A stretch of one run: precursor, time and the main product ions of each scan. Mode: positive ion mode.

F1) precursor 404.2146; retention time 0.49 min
86.098 18
120.082 100
121.085 8
129.066 12
143.118 26
149.061 5
166.087 71
167.091 9
186.088 16
200.141 6
271.177 9

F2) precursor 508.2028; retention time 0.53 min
120.081 92
121.085 8
131.050 5
149.060 9
166.087 100
167.090 11

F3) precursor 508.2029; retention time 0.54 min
120.082 100
121.084 8
149.062 7
166.087 98
167.089 12

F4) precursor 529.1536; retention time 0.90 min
177.054 6
188.071 3
347.090 3
367.100 12
529.153 100

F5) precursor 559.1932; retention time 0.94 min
146.060 11
188.072 100
189.075 14
205.098 30
206.101 4

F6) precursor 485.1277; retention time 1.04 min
121.027 3
139.040 2
260.054 2
261.023 2
269.059 1
279.047 1
365.084 11
366.089 3
399.062 4
485.127 100

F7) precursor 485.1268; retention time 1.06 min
121.030 5
163.045 3
365.087 18
485.126 100

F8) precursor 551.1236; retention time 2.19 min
135.047 6
163.040 100
164.043 11
231.018 5
249.028 6
273.028 7
387.062 6
393.052 5
405.078 4
411.062 16
412.067 6
429.068 20

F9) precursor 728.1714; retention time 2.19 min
163.040 27
377.085 100
378.089 11

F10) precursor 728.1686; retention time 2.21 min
163.040 24
355.101 5
377.085 100
378.089 12

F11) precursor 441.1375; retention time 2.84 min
317.090 12
441.138 100

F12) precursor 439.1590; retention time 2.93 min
185.044 8
201.037 6
202.062 11
439.160 100

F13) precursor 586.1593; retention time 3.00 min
125.062 6
137.061 15
139.040 42
149.061 55
150.064 5
151.039 40
153.057 70
177.055 100
178.060 11
179.035 6
273.074 13
275.093 52
276.095 6
285.077 54
286.078 7
303.087 78
304.090 11
558.023 10

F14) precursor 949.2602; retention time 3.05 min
402.095 3
461.086 4
479.089 3
483.117 3
623.138 5
749.170 4
767.181 5
785.190 27
786.194 10
787.200 11
788.208 5
947.239 10
949.259 100

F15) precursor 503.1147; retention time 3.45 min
127.039 9
135.045 12
151.039 17
163.040 100
164.041 13
201.009 10
219.018 24
237.028 16
255.019 12
273.032 9
357.029 8
363.055 12
375.038 32
381.049 10
393.051 55
394.056 10
399.060 11
422.085 8

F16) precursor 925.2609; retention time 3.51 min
121.029 7
139.040 4
151.040 49
152.044 4
193.051 4
265.072 5
283.082 5
301.072 8
319.082 100
320.086 20

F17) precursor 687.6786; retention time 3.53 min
121.029 14
130.050 7
145.062 18
163.040 6
177.056 4
195.014 6
265.070 4
301.072 100
302.076 24
527.121 5

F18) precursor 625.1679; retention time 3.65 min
477.989 5
540.006 12
558.016 5
622.029 100
623.032 21

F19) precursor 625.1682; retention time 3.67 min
477.990 5
540.007 14
558.016 5
622.029 100
623.032 21

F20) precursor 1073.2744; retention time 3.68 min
121.029 28
137.025 8
139.037 14
163.039 100
164.041 11
265.074 16
283.081 22
287.054 13
301.071 82
302.077 15
303.086 13
305.068 19
325.094 7
329.064 8
445.115 12
463.125 14
464.127 7
611.134 9

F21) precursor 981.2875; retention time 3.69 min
151.040 45
177.056 64
178.059 7
193.050 4
301.071 18
319.082 100
320.085 19
321.092 6
339.107 11
343.082 4
463.124 5

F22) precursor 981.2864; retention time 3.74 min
121.027 5
151.039 47
155.036 15
163.042 10
167.034 6
177.055 100
178.059 10
287.056 6
299.060 5
301.072 72
302.074 7
319.081 58
320.083 13
321.092 7
339.107 19
463.121 13
464.129 5

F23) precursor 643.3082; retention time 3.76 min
101.072 19
120.081 23
166.087 19
184.112 12
202.119 13
212.104 11
221.129 100
222.131 10
230.117 19
249.125 39
267.132 11
276.136 11
317.065 69
318.072 9
360.156 13
377.183 44
378.177 13
395.198 15

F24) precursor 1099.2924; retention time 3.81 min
301.072 100
302.075 17
463.124 21
464.128 5
937.239 16
938.241 8
1099.291 13

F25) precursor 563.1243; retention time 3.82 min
85.032 11
121.030 26
135.045 15
151.042 19
163.040 100
164.044 12
177.054 14
231.019 15
255.020 23
273.031 10
281.035 21
301.072 63
339.039 22
357.051 28
375.040 31
393.052 28
482.095 12
483.091 11

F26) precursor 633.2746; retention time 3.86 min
107.086 4
115.039 6
133.067 24
133.102 57
134.103 7
135.080 7
137.097 43
149.133 16
151.038 6
163.043 7
173.135 5
189.129 19
191.144 100
192.146 14
207.139 38
208.144 6
209.154 37
301.068 5

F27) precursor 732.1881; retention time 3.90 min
135.045 9
151.039 7
163.040 100
164.044 13
299.061 7
300.062 6
301.071 64
302.071 9
411.055 9

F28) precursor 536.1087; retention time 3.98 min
135.045 13
145.030 10
163.040 100
164.042 12
185.021 5
197.044 5
215.053 5
218.997 6
237.006 8
255.017 11
273.030 13
359.073 10
377.086 35
378.088 5
393.050 7
411.062 11
429.072 7

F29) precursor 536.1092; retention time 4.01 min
135.045 11
137.061 15
161.062 10
163.041 100
164.045 9
167.070 48
175.078 37
177.057 17
185.021 9
187.077 12
193.087 9
281.119 10
301.071 14
309.113 15
311.128 8
321.118 10
341.139 12
377.086 56

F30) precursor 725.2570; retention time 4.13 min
149.075 12
261.127 19
285.076 100
286.080 19
433.144 6

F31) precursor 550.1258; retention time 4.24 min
145.029 18
149.059 5
163.040 35
177.056 100
178.059 8
185.022 8
199.038 18
215.053 8
355.077 5
359.069 5
373.091 7
377.086 6
391.102 20

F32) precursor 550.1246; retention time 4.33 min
117.035 8
145.029 40
149.062 6
163.040 38
177.055 100
178.061 10
185.021 9
197.042 6
199.037 16
215.053 13
237.009 9
255.017 6
273.028 10
359.077 9
373.088 10
377.085 45
391.099 35
411.057 7

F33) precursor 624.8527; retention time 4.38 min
477.990 4
540.006 11
622.029 100
623.031 17

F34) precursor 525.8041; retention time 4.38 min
117.035 5
145.029 36
149.060 5
163.041 14
177.055 100

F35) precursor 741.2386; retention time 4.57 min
135.044 5
137.096 8
145.031 6
147.082 5
161.097 20
163.040 100
164.044 10
165.092 22
177.056 26
189.093 5
207.102 6

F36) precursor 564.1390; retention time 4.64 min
117.031 5
145.031 24
149.062 6
177.056 100
178.058 7
179.034 5
197.043 6
199.037 33
215.052 6
287.040 5
345.097 5
373.090 13
391.101 84
392.103 10
521.142 4
549.141 5

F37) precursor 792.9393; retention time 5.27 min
120.081 13
136.075 26
181.096 6
209.096 9
229.155 100
230.159 9
306.149 8
377.182 5
392.218 14
476.260 6

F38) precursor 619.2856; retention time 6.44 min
283.020 31
331.955 9
337.275 15
351.961 8
353.954 5
393.971 21
413.977 15
415.974 13
455.988 20
457.983 5
475.995 22
477.991 46
540.006 100
541.012 7
558.016 38
619.284 6

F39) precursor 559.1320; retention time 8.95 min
223.068 6
225.059 5
227.042 5
299.061 6
300.065 5
301.061 6
302.062 4
355.074 6
357.071 6
559.132 100

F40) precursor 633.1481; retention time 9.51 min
223.065 12
224.067 3
225.050 5
285.013 4
286.008 4
287.011 4
299.064 5
300.063 6
301.063 8
355.072 8
356.072 5
357.066 16
358.069 7
359.031 3
360.031 2
361.029 3
373.096 3
633.150 100

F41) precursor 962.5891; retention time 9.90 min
337.274 1
681.348 5
682.349 2
683.364 7
684.367 2
799.531 2
962.587 100

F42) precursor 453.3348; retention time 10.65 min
187.038 100
188.041 10
453.335 15

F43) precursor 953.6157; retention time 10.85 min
184.071 2
327.289 2
673.374 2
683.371 3
953.615 100

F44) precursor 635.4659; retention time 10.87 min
283.267 8
311.289 9
633.465 5
635.464 100

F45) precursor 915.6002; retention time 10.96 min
148.999 2
313.273 2
314.277 1
315.280 1
552.511 1
597.498 1
619.470 2
620.475 1
621.485 1
622.480 1
659.363 5
660.352 2
745.481 4
746.485 2
747.491 2
748.499 2
749.508 1
915.599 100

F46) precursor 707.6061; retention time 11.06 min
705.587 2
707.605 100

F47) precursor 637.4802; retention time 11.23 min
283.262 27
311.294 15
635.518 7
637.478 100

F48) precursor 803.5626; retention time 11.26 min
146.979 1
267.267 1
341.304 1
519.291 12
520.296 4
521.297 1
525.341 4
526.344 2
621.481 1
637.485 3
745.468 1
801.544 2
803.564 100

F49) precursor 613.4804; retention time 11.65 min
283.260 20
311.295 5
611.330 6
613.479 100

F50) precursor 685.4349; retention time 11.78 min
685.436 100

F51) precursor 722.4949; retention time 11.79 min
495.266 7
551.328 9
607.391 11
663.452 7
685.435 100
686.437 22

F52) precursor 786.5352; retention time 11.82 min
124.088 100
125.084 20
127.090 5
184.076 11
607.399 5

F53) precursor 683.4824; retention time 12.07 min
615.495 100
616.498 40
617.503 10

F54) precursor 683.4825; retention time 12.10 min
615.496 100
616.500 39
617.500 9

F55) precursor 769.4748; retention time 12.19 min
170.979 7
195.003 3
325.213 9
467.250 7
468.262 2
489.235 9
490.240 4
767.461 6
769.474 100

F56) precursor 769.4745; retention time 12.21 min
170.978 4
216.001 2
323.194 2
325.211 16
467.255 11
468.258 3
489.237 14
490.239 3
767.460 6
769.473 100

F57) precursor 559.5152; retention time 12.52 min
152.962 5
559.515 100

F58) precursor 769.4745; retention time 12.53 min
170.979 4
237.984 1
325.213 14
326.215 4
467.254 10
468.258 3
489.235 13
490.243 3
767.457 1
769.474 100

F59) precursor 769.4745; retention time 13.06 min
170.981 3
237.979 1
325.210 11
326.217 2
467.255 9
468.257 2
489.236 11
490.236 4
491.241 1
767.469 2
769.474 100

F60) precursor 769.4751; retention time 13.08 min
170.979 4
195.004 2
325.212 14
326.217 3
467.253 8
468.252 2
489.235 12
490.238 3
767.469 1
769.474 100

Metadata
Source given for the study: food metagenome
MS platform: maXis
Preparation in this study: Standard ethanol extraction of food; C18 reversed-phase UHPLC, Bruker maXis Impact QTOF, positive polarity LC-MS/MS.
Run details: method: C18 UHPLC, positive mode, maXis Impact; extract: ethanol; material: Sweet_potato_raw
Data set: GFOP - Food - plate26 fruit/veg mixed
Accession: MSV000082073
